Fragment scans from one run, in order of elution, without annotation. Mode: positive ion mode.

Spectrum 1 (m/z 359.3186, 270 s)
MAJOR (> 33 %): 240.2309
MODERATE (8–33 %): 241.2370 341.2018 357.2019
MINOR (≤ 8 %): 95.0866 131.9546 189.0424 271.1296 274.0200 357.2622

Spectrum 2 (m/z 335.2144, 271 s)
MAJOR (> 33 %): 243.2092 271.2026 289.2168 307.2248 335.2191
MODERATE (8–33 %): 159.1170 197.1302 227.1881 261.2211 262.2259 269.1896 291.2280 308.2281 317.2172

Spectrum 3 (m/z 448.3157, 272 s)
MAJOR (> 33 %): 89.0646 107.0493 127.0815 147.1023 161.1135 166.1091 191.1157 254.2116 266.0872 274.1504 293.1894 329.1114 362.1998 404.3002

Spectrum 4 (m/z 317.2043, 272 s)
MAJOR (> 33 %): 157.0976 211.1511 229.1248 231.1039 271.1999 272.2106 273.1863 273.2256 274.0496 277.1402 315.2383
MODERATE (8–33 %): 227.1763 245.1684 299.1907

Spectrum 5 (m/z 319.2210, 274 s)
MAJOR (> 33 %): 80.9463 91.0605 147.0597 172.1189 223.1579 255.2099 257.1843 271.2066 273.1908 273.2186 300.2924 301.2118 303.1978 317.2080

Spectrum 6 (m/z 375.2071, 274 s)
MAJOR (> 33 %): 226.1106 256.1957 292.2411 303.2289 315.1989 324.2142 329.2080 331.2073 348.1751 373.1952
MODERATE (8–33 %): 159.1137 255.1569 355.2002

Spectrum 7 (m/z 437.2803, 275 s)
MAJOR (> 33 %): 85.0672 101.0579 147.0978 155.0958 195.1382 199.1434 225.0610 273.2256 291.2318 355.2645 356.2777 373.2706 377.2118 419.2759

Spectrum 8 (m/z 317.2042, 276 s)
MAJOR (> 33 %): 215.1418 253.1953 271.2032 299.2003 315.1954
MODERATE (8–33 %): 161.0941 161.1274 197.1334 209.1241 213.1239 216.1490 256.1761 288.2676 300.2017

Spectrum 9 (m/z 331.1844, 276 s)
MAJOR (> 33 %): 118.0898 269.1907 287.2081 331.1869
MODERATE (8–33 %): 110.1037 163.0729 164.0894 179.1068 185.9656 213.1717 285.0071 285.1798 297.2683 329.2812

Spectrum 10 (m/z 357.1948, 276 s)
MAJOR (> 33 %): 99.0781 127.1162 149.0639 164.1104 238.2062 243.2078 263.2320 265.2118 271.2054 309.2155 332.9016 339.1667 339.2032 355.1867

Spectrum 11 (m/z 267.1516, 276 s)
MAJOR (> 33 %): 267.1528
MODERATE (8–33 %): 116.9739 174.1352 238.9664 249.1410 251.1949 257.1208

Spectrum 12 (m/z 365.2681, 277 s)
MAJOR (> 33 %): 240.2332 241.2286 262.2100 307.2731 349.2008
MODERATE (8–33 %): 126.0548 161.1349 268.0863 300.1378 311.1541 319.1868 347.1643 363.2237 363.3323

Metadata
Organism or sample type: Homo sapiens
Instrument: maXis
Preparation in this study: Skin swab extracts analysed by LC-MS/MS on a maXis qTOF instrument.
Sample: material: skin swab extract
Study: skin swabs
Tags: skin swabs, lesions
